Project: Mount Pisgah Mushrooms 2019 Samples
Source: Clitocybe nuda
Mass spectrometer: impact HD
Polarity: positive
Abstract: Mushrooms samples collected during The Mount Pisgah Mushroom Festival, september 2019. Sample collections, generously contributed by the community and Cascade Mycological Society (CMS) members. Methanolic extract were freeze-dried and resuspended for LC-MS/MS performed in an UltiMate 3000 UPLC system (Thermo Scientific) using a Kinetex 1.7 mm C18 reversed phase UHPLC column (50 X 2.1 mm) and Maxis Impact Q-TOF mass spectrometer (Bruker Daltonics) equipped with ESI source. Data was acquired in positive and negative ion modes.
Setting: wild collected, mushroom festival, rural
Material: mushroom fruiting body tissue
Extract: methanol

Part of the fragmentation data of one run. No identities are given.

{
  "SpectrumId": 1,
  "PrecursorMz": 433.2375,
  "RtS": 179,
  "mzs": [70.031,72.047,84.013,84.047,86.065,110.042,116.042,120.053,126.029,127.060,129.076,130.039,130.059,132.076,155.057,156.058,158.074,159.066,170.038,173.107,175.096,183.128,184.052,185.077,185.143,201.105,231.152,263.124],
  "intensities": [22,12,17,10,47,25,18,47,47,71,15,13,10,11,100,17,9,18,12,25,9,16,11,16,11,15,18,14]
}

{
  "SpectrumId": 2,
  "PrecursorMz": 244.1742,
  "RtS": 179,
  "mzs": [70.031,72.048,84.049,85.052,102.062,130.060,214.115],
  "intensities": [5,6,100,4,50,32,6]
}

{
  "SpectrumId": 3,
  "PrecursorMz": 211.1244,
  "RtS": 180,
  "mzs": [70.031,84.927,91.025,93.039,94.993,95.054,95.994,105.040,106.038,107.020,108.060,113.005,119.057,121.074,122.030,124.048,127.005,131.057,135.052,140.118,149.073,153.066,156.055,164.085,168.119,193.112,206.174,211.127],
  "intensities": [52,5,15,13,100,9,9,9,5,6,7,38,5,6,5,6,5,7,6,8,12,7,5,6,5,8,5,13]
}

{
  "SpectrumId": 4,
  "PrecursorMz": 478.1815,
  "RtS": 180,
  "mzs": [70.031,86.065,99.050,110.042,116.043,120.054,129.076,130.025,135.055,150.034,153.068,156.054,161.999,166.064,171.081,179.027,184.052,185.077,203.055,217.135,228.088,230.121,233.042,246.100,313.110,331.120,367.186,403.145],
  "intensities": [21,39,22,31,22,69,29,34,21,19,47,32,54,19,31,60,22,33,49,23,72,33,22,43,25,100,24,31]
}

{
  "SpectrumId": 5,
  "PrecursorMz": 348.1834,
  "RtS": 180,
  "mzs": [86.065,110.043,120.054,125.998,127.005,130.039,142.039,156.052,158.037,158.094,159.069,169.053,175.065,185.051,185.077,186.054,186.082,215.063,231.059,292.189,293.195,303.183,303.683,326.186,333.147,338.197,346.182,348.182],
  "intensities": [7,24,10,16,11,12,6,14,11,22,10,7,10,46,100,7,15,6,29,24,7,29,10,14,7,24,8,11]
}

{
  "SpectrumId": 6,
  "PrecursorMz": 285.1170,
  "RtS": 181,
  "mzs": [70.032,84.050,91.024,94.992,95.055,97.071,105.041,110.043,113.008,120.058,121.003,123.054,127.006,130.038,156.057,170.096,175.091,185.082,192.117,209.031,214.123,229.124,245.052,265.175,266.135,283.135,283.185,285.117],
  "intensities": [8,14,8,10,9,7,10,29,9,8,16,7,10,15,8,9,7,10,7,10,13,12,7,8,8,10,10,100]
}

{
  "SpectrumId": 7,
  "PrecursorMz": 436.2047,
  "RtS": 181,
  "mzs": [111.089,115.988,120.053,129.040,130.024,142.007,143.987,161.999,163.002,163.996,187.094,188.098,290.128,310.225,335.132,361.169,394.208],
  "intensities": [9,23,5,4,6,4,25,100,7,4,33,5,13,5,5,11,4]
}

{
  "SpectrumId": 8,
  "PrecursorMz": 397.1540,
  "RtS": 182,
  "mzs": [86.064,110.042,130.038,136.036,137.037,148.038,184.054,185.077,268.089],
  "intensities": [5,7,19,100,8,14,4,5,15]
}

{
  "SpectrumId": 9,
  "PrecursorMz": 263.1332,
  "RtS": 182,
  "mzs": [81.038,83.053,84.049,93.038,97.070,103.025,110.041,119.009,120.054,125.069,127.008,130.039,131.061,134.069,136.036,137.020,137.039,137.078,139.085,148.087,149.072,161.082,189.094,206.087,219.167,227.114,247.164,261.145],
  "intensities": [6,8,7,8,17,8,10,7,19,24,10,19,7,11,100,12,11,6,6,6,7,8,10,7,6,7,37,14]
}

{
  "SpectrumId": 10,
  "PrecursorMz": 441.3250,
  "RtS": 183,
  "mzs": [70.031,84.048,86.065,116.043,120.054,130.060,136.050,163.996,169.111,183.128,184.053,185.144,197.108,199.125,211.126,231.153,294.229,295.234,310.226,312.242,328.211,333.113,361.110,394.287,396.303,397.308,439.311,441.326],
  "intensities": [3,5,8,4,9,4,5,4,9,7,4,8,6,3,5,3,15,4,8,16,5,5,3,4,36,10,19,100]
}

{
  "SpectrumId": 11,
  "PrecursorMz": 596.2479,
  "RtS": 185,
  "mzs": [96.998,127.086,130.024,142.008,159.060,161.999,164.048,170.005,179.028,192.046,194.061,202.107,208.042,209.045,220.042,226.054,238.055,239.058,245.043,256.066,274.078,287.129,288.118,305.141,512.203,513.206,542.215,560.227],
  "intensities": [11,14,26,9,94,13,15,9,28,9,10,15,100,11,9,20,77,10,17,34,28,45,11,22,39,10,11,10]
}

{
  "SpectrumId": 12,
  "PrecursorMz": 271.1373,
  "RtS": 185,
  "mzs": [84.013,86.064,93.038,94.994,95.055,107.057,110.044,112.084,113.007,127.006,130.024,131.059,137.070,144.056,145.077,149.069,154.136,158.094,168.151,186.085,193.111,200.145,209.028,214.160,227.043,237.143,245.051,269.171],
  "intensities": [41,29,26,45,35,23,49,57,20,67,65,21,21,26,20,19,100,57,42,23,22,35,22,20,22,44,22,68]
}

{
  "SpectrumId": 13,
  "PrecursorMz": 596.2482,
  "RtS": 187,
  "mzs": [70.031,86.065,110.043,116.043,120.053,129.076,130.024,136.037,156.054,159.062,183.128,184.052,185.076,186.085,208.042,211.126,215.119,229.137,230.078,238.054,256.067,268.090,326.196,462.267,512.203,556.322,593.326,594.311],
  "intensities": [43,48,33,40,48,38,44,89,38,74,34,67,40,40,100,36,32,37,29,73,39,41,31,48,52,33,30,53]
}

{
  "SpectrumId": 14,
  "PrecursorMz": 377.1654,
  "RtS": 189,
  "mzs": [84.012,109.072,122.000,127.085,130.024,142.007,159.061,160.064,161.057,185.077,188.017],
  "intensities": [7,6,22,15,6,6,100,9,4,5,9]
}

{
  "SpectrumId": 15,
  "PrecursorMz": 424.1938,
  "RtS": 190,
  "mzs": [84.013,110.043,116.043,120.054,127.006,130.023,151.088,161.999,169.111,177.011,179.028,184.052,185.078,186.085,187.087,187.123,230.078,231.081,233.041,239.109,262.152,292.214,293.198,294.201,310.150,422.250,422.294,424.195],
  "intensities": [10,7,8,7,34,24,25,17,8,25,14,11,32,100,11,18,63,8,9,19,9,8,55,10,9,35,12,13]
}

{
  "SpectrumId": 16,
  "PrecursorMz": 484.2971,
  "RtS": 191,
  "mzs": [83.028,95.030,110.043,111.046,112.058,139.086,156.053,157.057,175.097,184.051,185.076,293.199,384.207,418.264,420.278,421.270,436.275,437.278,438.290,439.292,440.304,466.287,467.287,482.282,484.298],
  "intensities": [1,2,25,1,3,1,24,2,2,2,1,3,2,1,3,1,14,5,30,8,5,3,1,33,100]
}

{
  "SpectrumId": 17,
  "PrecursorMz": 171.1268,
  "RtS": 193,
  "mzs": [72.011,73.014,83.053,89.040,109.073,123.088,171.127],
  "intensities": [100,6,22,11,8,5,20]
}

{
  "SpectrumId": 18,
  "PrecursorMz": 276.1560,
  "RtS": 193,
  "mzs": [68.015,80.017,94.034,95.030,96.033,127.006,138.102,150.104,151.106,162.079,168.154,170.131,188.123,232.163,233.167],
  "intensities": [5,4,16,100,5,7,41,65,5,21,4,5,10,61,8]
}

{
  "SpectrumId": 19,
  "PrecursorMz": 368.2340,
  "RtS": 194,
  "mzs": [126.028,150.103,196.113,197.117,268.139,350.222,368.234],
  "intensities": [9,7,100,13,4,11,46]
}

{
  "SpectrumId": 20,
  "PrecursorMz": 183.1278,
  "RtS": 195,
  "mzs": [72.047,73.049,81.038,83.051,91.022,95.054,97.944,103.024,105.042,106.046,107.056,109.046,110.946,119.049,123.017,130.039,138.009,141.046,162.039,167.049,180.061,181.147],
  "intensities": [100,7,5,6,14,7,6,6,10,5,5,5,4,5,7,5,4,4,5,9,6,7]
}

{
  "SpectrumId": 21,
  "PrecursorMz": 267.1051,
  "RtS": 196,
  "mzs": [84.049,93.040,95.055,105.041,106.035,110.043,119.058,120.054,125.998,127.005,132.053,136.035,146.073,150.103,152.988,164.119,171.001,185.077,186.085,192.081,197.052,202.140,204.155,225.096,248.149,249.151,265.181,267.105],
  "intensities": [16,17,15,25,15,23,14,22,15,81,36,15,14,28,16,14,20,20,16,24,23,57,14,19,100,23,14,24]
}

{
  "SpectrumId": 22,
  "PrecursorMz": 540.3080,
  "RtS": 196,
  "mzs": [127.006,145.018,185.077,295.150,419.230,437.241,438.244,439.242,496.317,497.320,498.321],
  "intensities": [14,9,6,11,8,85,25,7,100,34,9]
}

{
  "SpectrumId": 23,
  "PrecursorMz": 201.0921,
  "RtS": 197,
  "mzs": [67.020,71.015,79.022,81.037,91.023,93.039,95.019,95.055,96.058,109.072,119.058,137.070],
  "intensities": [16,5,4,10,33,29,5,100,4,23,14,14]
}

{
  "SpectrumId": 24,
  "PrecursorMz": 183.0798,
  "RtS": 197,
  "mzs": [65.004,67.019,71.015,77.006,79.021,81.037,91.023,92.027,93.038,95.019,95.055,96.059,103.026,105.015,105.041,109.072,117.042,119.058,137.070,147.055,165.067],
  "intensities": [4,19,9,11,13,13,77,4,34,12,100,4,4,11,13,16,10,33,17,13,7]
}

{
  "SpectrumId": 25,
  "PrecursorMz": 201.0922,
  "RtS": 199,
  "mzs": [67.019,71.016,77.004,79.021,81.038,83.017,91.023,92.028,93.038,95.021,95.055,96.058,100.082,107.056,109.072,115.025,117.041,119.059,123.054,128.038,137.070,145.075,183.126,184.091,185.098],
  "intensities": [27,8,5,8,11,5,34,5,29,8,100,13,18,6,32,6,7,18,5,5,17,4,6,8,6]
}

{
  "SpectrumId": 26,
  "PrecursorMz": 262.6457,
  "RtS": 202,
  "mzs": [81.038,84.048,95.030,95.055,105.041,107.058,109.072,110.042,120.054,121.071,123.054,127.006,128.007,129.001,135.093,139.023,143.002,150.103,151.086,152.990,162.105,170.999,185.078,186.085,187.088,230.080,247.129,249.126],
  "intensities": [7,5,6,5,9,5,7,12,10,5,6,100,7,7,9,5,6,30,5,6,8,7,7,47,9,18,6,7]
}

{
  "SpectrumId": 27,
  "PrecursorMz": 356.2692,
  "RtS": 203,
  "mzs": [98.066,124.048,124.084,128.044,152.083,196.150,206.134,210.130,212.146,212.183,213.185,224.146,230.158,236.149,242.159,243.162,254.159,256.176,276.218,294.231,320.247,338.259,339.261,354.253,356.270],
  "intensities": [2,1,1,3,1,1,1,1,1,3,1,2,2,1,12,2,2,1,1,1,1,8,2,2,100]
}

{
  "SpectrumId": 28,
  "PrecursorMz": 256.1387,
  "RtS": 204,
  "mzs": [67.020,79.021,84.012,91.023,93.039,95.055,107.057,109.073,110.041,114.027,118.040,124.974,127.006,127.084,130.023,131.027,139.025,142.024,147.092,182.134,184.053,193.137,198.105],
  "intensities": [5,6,74,6,5,8,5,15,4,27,4,5,14,13,100,5,6,13,4,15,5,6,4]
}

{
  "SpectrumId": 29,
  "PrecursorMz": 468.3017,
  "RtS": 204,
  "mzs": [110.043,112.058,156.053,420.279,421.280,422.294,423.297,466.286,468.301],
  "intensities": [44,4,50,36,10,26,7,100,81]
}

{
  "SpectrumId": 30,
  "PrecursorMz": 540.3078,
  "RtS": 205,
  "mzs": [127.006,145.018,185.077,186.085,293.198,419.230,421.244,435.224,437.241,438.244,439.242,481.232,494.302,496.316,497.320,498.331,499.334],
  "intensities": [21,7,19,9,5,9,6,5,100,30,7,4,5,77,26,38,8]
}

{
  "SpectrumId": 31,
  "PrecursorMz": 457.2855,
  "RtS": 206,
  "mzs": [83.053,84.013,111.052,130.023,139.086,147.052,148.036,157.062,163.089,168.116,182.096,196.113,197.116,209.099,214.126,228.106,242.122,243.125,258.154,259.150,260.135,275.185,277.203,286.153,293.198,455.261,455.307,457.285],
  "intensities": [7,12,11,83,40,24,17,21,6,10,9,100,13,11,18,8,60,9,7,12,18,9,7,7,28,11,7,31]
}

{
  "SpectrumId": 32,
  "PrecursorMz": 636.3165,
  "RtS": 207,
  "mzs": [139.086,151.088,155.083,161.999,173.096,179.027,211.114,233.042,275.187,293.198,294.201,308.079],
  "intensities": [11,21,11,10,5,22,6,8,7,100,21,25]
}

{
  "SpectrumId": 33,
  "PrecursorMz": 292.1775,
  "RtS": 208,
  "mzs": [91.024,93.039,95.019,95.055,105.041,107.019,107.045,110.042,120.054,125.998,127.006,130.040,132.055,133.058,151.088,152.090,156.052,159.093,170.053,178.064,178.103,179.133,185.076,234.133,245.088,272.186,276.180,290.197],
  "intensities": [9,11,19,9,14,8,9,26,20,12,9,13,100,8,56,9,10,8,9,12,8,8,13,11,8,17,8,35]
}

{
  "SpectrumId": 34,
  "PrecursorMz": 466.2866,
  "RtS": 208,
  "mzs": [95.030,110.043,111.046,112.059,125.069,156.053,193.103,402.269,420.279,421.281,422.293,423.296,466.286],
  "intensities": [2,28,2,2,2,24,2,2,42,12,8,2,100]
}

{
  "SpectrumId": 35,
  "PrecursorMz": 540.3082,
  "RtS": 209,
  "mzs": [127.006,145.018,185.077,186.084,293.198,419.230,420.233,435.225,437.241,438.244,439.242,453.238,481.233,494.300,496.317,497.319,498.323,540.311],
  "intensities": [19,14,10,5,7,14,4,6,100,30,7,4,5,7,93,31,12,4]
}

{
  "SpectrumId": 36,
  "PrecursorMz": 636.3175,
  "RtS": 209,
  "mzs": [139.086,145.037,151.088,155.083,161.999,173.095,177.012,179.027,184.054,193.100,211.114,212.119,230.078,233.041,273.170,275.186,277.202,291.181,293.198,294.201,295.210,308.079,309.083],
  "intensities": [14,4,21,18,13,7,10,28,6,7,21,4,5,12,4,9,5,9,100,19,4,28,4]
}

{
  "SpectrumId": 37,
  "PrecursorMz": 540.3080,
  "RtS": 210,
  "mzs": [127.006,139.086,145.018,151.088,185.077,186.083,293.198,419.230,420.233,435.225,437.241,438.244,439.242,481.233,496.317,497.319,498.323],
  "intensities": [26,5,19,5,17,5,7,15,5,4,77,23,5,4,100,33,12]
}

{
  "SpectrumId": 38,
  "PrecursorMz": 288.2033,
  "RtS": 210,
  "mzs": [84.997,95.056,110.043,114.100,116.044,132.055,133.074,144.077,149.097,154.098,156.057,168.152,184.052,185.077,229.124,246.205,274.203,286.150,288.204],
  "intensities": [100,7,10,36,4,4,5,9,10,5,4,6,5,4,5,7,37,4,13]
}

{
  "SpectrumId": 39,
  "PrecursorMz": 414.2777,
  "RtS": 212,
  "mzs": [102.061,132.040,192.116,198.129,210.130,238.128,244.137,254.159,256.139,257.141,300.168,306.230,334.228,352.238,353.242,368.270,370.250,371.254,396.267,397.269,414.278],
  "intensities": [3,3,3,5,13,3,4,4,12,3,6,4,7,49,11,4,61,14,13,3,100]
}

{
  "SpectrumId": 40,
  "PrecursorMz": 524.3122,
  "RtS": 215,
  "mzs": [110.043,127.006,145.019,156.053,184.053,185.077,209.092,263.106,277.202,281.119,385.223,403.234,404.236,406.299,419.228,421.246,422.248,423.248,465.238,480.322,481.326,482.328],
  "intensities": [11,19,8,12,6,6,19,4,4,4,5,29,9,11,4,100,28,8,5,72,22,7]
}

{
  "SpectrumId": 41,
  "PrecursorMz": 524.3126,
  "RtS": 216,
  "mzs": [110.043,127.006,145.018,184.067,185.078,209.092,263.107,277.202,281.119,385.223,403.234,404.238,406.299,419.230,421.246,422.249,423.247,465.239,480.322,481.324,482.322],
  "intensities": [6,25,7,5,12,10,13,4,12,5,34,9,11,6,100,28,7,4,84,27,8]
}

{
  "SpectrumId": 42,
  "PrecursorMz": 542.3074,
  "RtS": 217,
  "mzs": [109.072,127.006,145.019,151.088,155.083,184.053,185.076,201.073,229.126,277.202,293.197,351.243,374.165,392.174,419.230,436.228,437.240,438.215,439.222,454.209,455.211,478.304,495.306,496.316,497.318,498.324,540.312,540.358],
  "intensities": [6,17,12,7,6,9,9,24,20,8,10,13,8,27,15,8,80,31,7,51,13,6,10,100,27,13,11,11]
}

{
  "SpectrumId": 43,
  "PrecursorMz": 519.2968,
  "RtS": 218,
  "mzs": [126.028,127.006,138.030,145.019,176.122,184.053,185.077,189.118,204.068,234.132,252.145,256.166,290.199,291.206,304.203,310.169,403.235,416.230,417.233,418.230,419.230,421.245,475.305,476.309,478.306,480.321,517.305,519.292],
  "intensities": [4,8,10,6,8,8,13,22,5,7,6,5,6,17,5,5,5,100,32,8,9,31,37,16,11,19,8,4]
}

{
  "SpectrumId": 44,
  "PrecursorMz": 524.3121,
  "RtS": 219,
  "mzs": [127.006,185.077,186.084,263.107,281.118,403.234,404.239,419.230,421.246,422.248,423.247,465.235,478.307,480.321,481.324,482.324],
  "intensities": [15,19,7,6,6,14,4,7,100,30,8,9,9,45,14,5]
}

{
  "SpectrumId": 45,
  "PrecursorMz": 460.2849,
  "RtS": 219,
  "mzs": [84.013,95.030,102.025,109.073,128.081,130.024,136.037,137.020,139.086,146.068,148.036,151.087,168.054,174.091,175.092,184.052,196.113,198.167,202.124,274.149,277.203,286.186,293.197,295.215,391.288,457.273,458.277,460.280],
  "intensities": [40,15,28,12,26,100,11,11,12,11,80,12,95,51,11,19,15,11,16,25,17,11,18,13,19,28,13,14]
}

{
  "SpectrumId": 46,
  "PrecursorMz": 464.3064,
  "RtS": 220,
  "mzs": [95.030,109.072,110.043,124.060,127.007,130.037,136.036,137.021,149.109,151.088,155.083,168.055,169.058,175.094,184.053,185.078,202.124,229.126,269.160,274.151,288.184,293.198,351.219,391.288,420.318,421.244,462.281,464.306],
  "intensities": [22,10,9,12,7,7,26,34,10,7,10,82,8,8,17,8,14,10,11,30,9,11,9,12,11,9,28,100]
}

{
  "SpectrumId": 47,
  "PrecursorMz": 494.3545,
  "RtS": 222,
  "mzs": [95.030,113.043,251.123,312.183,391.288,392.291,450.363,451.366],
  "intensities": [21,29,12,4,100,26,75,21]
}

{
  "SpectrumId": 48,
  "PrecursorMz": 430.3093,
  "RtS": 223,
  "mzs": [70.030,72.047,95.055,109.072,110.042,115.059,116.043,118.059,119.060,125.069,133.074,146.002,151.088,155.083,170.078,177.105,184.053,196.150,216.087,242.158,277.201,293.197,295.213,312.171,384.266,410.281,427.260,428.264],
  "intensities": [11,42,10,10,10,11,59,76,11,11,13,16,20,11,27,11,26,10,70,27,24,24,20,11,9,9,79,100]
}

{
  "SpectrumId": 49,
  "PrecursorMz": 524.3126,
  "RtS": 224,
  "mzs": [125.998,127.006,145.018,185.077,186.082,187.074,277.202,295.214,296.218,419.230,421.245,422.248,423.247,478.306,480.321,481.324,482.324],
  "intensities": [6,17,29,100,15,4,13,24,5,6,71,21,5,8,69,22,6]
}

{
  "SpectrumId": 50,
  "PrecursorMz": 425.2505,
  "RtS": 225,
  "mzs": [93.040,94.993,95.055,109.073,112.022,113.006,114.009,125.069,139.086,155.083,249.108,277.202,371.224,387.221,389.235,390.240,405.231,406.236,407.246,408.250,409.260,423.237,423.274,425.251],
  "intensities": [4,54,4,11,4,78,4,4,6,7,5,5,4,12,27,7,22,7,100,25,9,9,4,53]
}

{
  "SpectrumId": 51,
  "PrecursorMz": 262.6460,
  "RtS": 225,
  "mzs": [81.037,91.023,93.039,95.018,95.055,107.057,109.037,109.072,119.058,121.073,124.990,127.006,128.008,133.073,137.070,151.088,152.988,165.104,170.999,176.049,185.076,186.085,187.087,221.092,226.141,227.144,230.079,249.206],
  "intensities": [5,6,9,5,11,6,4,5,5,5,6,100,5,5,9,25,12,10,49,6,12,52,7,7,15,5,33,5]
}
